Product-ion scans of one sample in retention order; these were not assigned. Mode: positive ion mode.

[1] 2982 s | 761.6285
183.946/999 184.918/175 281.064/56 282.196/39 283.060/56 505.141/99 506.156/64 522.413/31 523.399/78 576.422/77 579.612/33 620.561/173 621.486/31 701.556/35 702.594/72 718.475/176 719.369/36 725.610/119 726.781/59 743.576/322 744.630/63 761.629/218

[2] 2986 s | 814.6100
184.004/82 627.612/74 628.717/77 629.572/999 673.595/221 755.521/55 756.590/171 796.677/92

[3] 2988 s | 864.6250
183.936/142 354.995/297 371.090/128 580.304/152 591.677/218 608.409/127 623.601/152 665.543/290 679.624/577 726.692/159 728.645/145 763.509/504 777.449/241 779.702/551 801.522/333 804.428/289 805.578/474 806.634/635 819.516/113 828.899/116 846.691/999 847.711/201

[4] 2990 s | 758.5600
183.964/999 184.977/138 186.031/52 280.948/255 341.011/50 355.032/37 414.988/41 429.045/117 503.044/291 653.098/45 699.462/145 740.652/61

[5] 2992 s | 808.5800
183.998/999 185.000/241 186.038/91 528.373/33 591.558/172 614.176/34 623.519/137 667.546/49 721.556/31 725.616/72 726.655/299 727.750/45 745.606/69 749.567/91 750.611/34 790.025/37 790.669/131 808.589/234

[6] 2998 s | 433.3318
99.112/156 127.096/676 141.107/734 149.052/196 208.776/40 211.031/70 275.086/999 289.150/822 293.142/349 307.179/281 318.937/39 320.901/410 321.894/60 322.919/326 343.060/52 345.003/102 370.349/68 388.352/63 397.392/61 414.433/115 415.333/404 416.298/126

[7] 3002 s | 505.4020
221.023/65 281.014/200 282.128/124 283.056/411 307.315/69 343.073/75 373.266/116 401.145/140 415.083/62 417.181/264 431.089/295 442.373/131 443.218/64 445.349/159 447.137/88 459.355/60 460.393/614 486.429/113 487.460/999 488.489/226 489.180/404 496.995/97

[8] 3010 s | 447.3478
85.103/173 141.052/632 149.024/44 289.068/999 307.148/302 431.188/44

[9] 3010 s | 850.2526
266.933/66 280.988/120 297.001/39 340.977/58 355.028/679 371.125/189 429.044/176 445.076/241 503.152/213 519.178/73 577.090/133 799.055/41 813.473/36 814.570/133 815.197/999

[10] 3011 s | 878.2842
266.998/88 281.024/210 297.141/50 341.033/147 355.081/999 371.103/288 429.094/255 445.121/312 503.082/298 519.169/90 577.085/159 791.534/37 814.609/93 815.273/507

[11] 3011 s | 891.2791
601.512/228 611.298/242 624.197/278 650.661/445 670.425/237 725.622/327 728.641/271 745.566/527 767.804/337 779.466/520 801.622/318 804.638/417 805.691/279 806.676/595 820.368/289 830.646/499 846.559/292 857.688/357 859.501/340 872.943/454 873.782/999 874.637/259

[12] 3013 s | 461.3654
83.096/77 85.115/244 99.051/304 113.023/48 141.034/692 148.996/101 155.062/490 166.949/36 289.048/999 303.042/781 307.111/400 321.138/324 443.206/127

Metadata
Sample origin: Mus musculus
MS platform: LTQ Orbitrap Velos
Study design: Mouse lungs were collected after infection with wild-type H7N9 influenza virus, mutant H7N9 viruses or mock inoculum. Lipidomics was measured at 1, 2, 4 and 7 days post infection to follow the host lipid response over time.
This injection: time: 2 days; treatment: mock infection (PBS); material: lung; method: lipidomics LC-MS/MS positive mode, LTQ Orbitrap Velos
Title: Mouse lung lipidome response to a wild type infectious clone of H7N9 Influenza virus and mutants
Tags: omics, lipidomics, H7N9
MassIVE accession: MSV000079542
